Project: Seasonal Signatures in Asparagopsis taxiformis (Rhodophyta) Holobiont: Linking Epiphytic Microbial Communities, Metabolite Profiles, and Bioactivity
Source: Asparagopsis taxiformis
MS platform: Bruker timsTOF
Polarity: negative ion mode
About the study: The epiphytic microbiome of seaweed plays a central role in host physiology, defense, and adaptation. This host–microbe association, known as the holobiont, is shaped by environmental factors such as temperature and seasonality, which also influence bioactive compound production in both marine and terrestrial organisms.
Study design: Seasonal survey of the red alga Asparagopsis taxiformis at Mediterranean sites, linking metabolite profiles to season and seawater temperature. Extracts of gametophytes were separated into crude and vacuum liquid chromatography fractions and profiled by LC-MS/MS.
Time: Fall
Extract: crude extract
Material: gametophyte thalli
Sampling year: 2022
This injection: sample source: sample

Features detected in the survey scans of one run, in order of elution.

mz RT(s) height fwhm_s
306.8975 258 2.1e3 180
532.5888 260 1.7e3 10
534.5864 260 1.5e3 11
311.8923 261 1.6e3 33
450.8182 262 1.4e3 8
364.8740 265 1.7e3 77
206.9382 266 1.2e3 7
116.8932 268 1.3e3 16
361.8671 268 1.2e3 16
414.8476 271 1.2e3 9
144.9652 272 1.4e3 13
280.7780 273 1.8e3 13
117.9286 275 2.0e3 98
286.7709 275 1.7e3 12
144.0457 278 2.4e3 11
264.9259 283 1.2e3 12
434.8440 284 2.8e3 122
500.8151 285 2.2e3 171
264.1586 288 1.2e3 7
166.9576 288 1.2e3 35
326.7257 292 1.5e3 18
378.7646 295 2.7e3 6
380.7631 295 2.4e3 7
144.9649 295 1.9e3 21
160.8430 296 1.6e3 19
328.7232 297 1.7e3 18
148.9464 299 1.1e3 5
190.8987 302 1.8e3 5
154.1237 303 2.3e3 8
300.7911 305 2.0e3 5
372.7710 309 2.4e3 7
138.9401 309 2.2e3 12
276.7914 311 2.9e3 8
348.7363 311 2.9e3 9
210.8986 311 2.5e3 5
140.9380 311 2.3e3 8
272.7958 311 2.2e3 5
299.0447 311 2.0e3 28
228.8505 311 1.7e3 5
256.8863 313 2.7e3 9
208.9013 313 2.1e3 5
144.9648 314 1.7e3 45
246.9420 314 1.2e3 8
366.7199 322 2.8e3 7
540.5430 323 2.6e3 5
301.0520 323 2.5e3 29
538.5451 323 2.2e3 7
407.0156 323 1.3e3 15
232.8463 326 2.5e3 6
500.1241 326 2.5e3 8
498.1251 326 2.3e3 8
228.8501 327 2.8e3 6
461.1144 330 2.9e3 6
299.1628 334 2.3e3 4
257.9422 335 2.4e3 8
221.0852 335 2.0e3 8
353.1142 336 2.7e3 7
270.9427 337 1.9e3 183
310.9351 337 1.7e3 96
246.9422 337 1.5e3 35
184.9678 337 1.4e3 12
180.8270 337 1.3e3 14
488.5978 339 2.5e3 4
574.5492 339 1.8e3 5
464.7388 340 2.6e3 4
462.7419 340 2.2e3 4
291.8963 340 1.5e3 30
364.8739 340 1.4e3 27
103.0036 341 2.0e3 7
416.8991 343 1.3e3 24
528.5747 344 2.5e3 5
534.5694 344 2.0e3 5
540.5799 345 2.8e3 6
538.5821 345 2.2e3 5
161.1004 345 1.6e3 21
542.5779 346 2.7e3 5
253.0930 350 1.2e3 11
225.1128 351 2.0e3 4
246.8985 351 1.1e3 6
291.8963 352 1.5e3 30
352.8641 354 1.6e3 31
276.9374 356 2.1e3 6
204.9707 357 1.6e3 156
264.9282 357 1.1e3 14
314.8796 359 2.1e3 18
559.1417 359 1.4e3 7
167.1074 360 2.3e3 5
114.9341 360 1.4e3 26
269.1220 361 2.0e3 7
255.1605 362 2.4e3 11
344.8781 362 1.6e3 29
316.8766 363 2.4e3 20
318.8734 363 1.1e3 10
416.8419 365 2.6e3 93
612.7970 365 1.7e3 61
286.8876 365 1.5e3 17
166.9573 367 2.0e3 69
416.6638 368 2.2e3 8
408.6720 369 2.9e3 8
184.8229 373 2.8e3 19
264.8094 373 2.4e3 7
268.8057 373 2.1e3 6
438.6622 374 2.9e3 6
442.6579 374 2.8e3 6
616.4915 374 2.6e3 7
608.4988 374 2.1e3 6
718.3152 374 1.2e3 15
241.2172 374 1.2e3 10
546.8254 376 1.6e3 63
114.9341 378 1.6e3 16
520.5525 380 3.0e3 6
456.8344 382 1.9e3 123
184.9680 382 1.6e3 53
500.8148 382 1.6e3 13
434.8456 382 1.5e3 18
376.9065 383 1.6e3 65
347.8875 383 1.5e3 17
204.9708 384 1.5e3 51
246.9426 385 1.5e3 18
352.8638 385 1.5e3 10
144.9649 385 1.2e3 9
103.0037 388 1.8e3 8
278.1381 390 1.6e3 9
246.8988 390 1.5e3 18
669.3162 391 2.5e3 5
166.9575 391 1.8e3 60
185.1550 392 1.3e3 4
271.2278 394 2.3e3 12
236.1055 394 1.2e3 14
386.6881 395 1.9e3 5
126.9360 395 1.6e3 27
513.0778 396 2.6e3 17
429.1550 398 1.6e3 10
403.1758 398 1.6e3 9
447.1667 398 1.6e3 6
119.0502 399 2.3e3 7
423.1397 399 2.3e3 13
365.1650 399 2.2e3 10
350.2339 401 2.9e3 8
305.1408 401 2.5e3 5
443.1111 401 1.4e3 8
240.7519 402 2.7e3 6
238.7539 402 2.6e3 5
310.9346 403 1.8e3 40
184.9683 404 1.3e3 18
506.8326 405 2.3e3 39
286.8909 406 1.5e3 8
246.9428 406 1.5e3 8
456.8344 406 1.4e3 7
416.8423 407 2.0e3 38
288.8872 407 1.2e3 7
561.2540 409 2.7e3 5
394.8516 409 1.5e3 20
546.8261 409 1.2e3 8
194.9061 410 2.1e3 38
276.1407 411 2.4e3 7
537.1137 411 1.7e3 9
348.8841 412 2.9e3 55
577.1058 412 1.7e3 9
669.2339 414 2.8e3 7
523.0974 414 2.3e3 8
629.0623 414 1.4e3 7
369.1713 415 2.2e3 5
563.0906 415 2.2e3 8
433.1636 415 1.7e3 7
347.8895 418 1.2e3 13
283.1488 419 2.6e3 8
217.0030 419 1.1e3 8
718.3160 419 1.0e3 13
705.2124 422 2.6e3 7
297.2439 422 2.5e3 14
659.2697 422 1.4e3 7
126.9360 424 1.9e3 32
298.8921 424 1.5e3 18
352.8629 424 1.5e3 27
340.2037 424 1.3e3 5
528.6441 428 3.0e3 5
383.1869 428 2.2e3 7
447.1796 428 2.0e3 6
531.3176 428 2.0e3 5
643.0779 428 1.7e3 5
526.6459 429 2.9e3 6
577.1053 429 2.3e3 9
537.1130 429 2.2e3 7
182.8250 429 1.7e3 34
285.1558 431 1.8e3 7
591.3013 431 1.8e3 8
569.3187 431 1.5e3 7
443.2085 433 2.9e3 6
319.2308 434 2.6e3 14
246.9426 434 1.3e3 18
366.1665 434 1.3e3 6
144.9756 436 1.9e3 33
246.8984 437 1.7e3 36
299.2590 438 1.5e3 8
383.2439 439 1.9e3 9
737.2030 441 1.7e3 5
697.2097 442 2.7e3 5
485.1563 445 2.3e3 8
166.9574 445 1.5e3 31
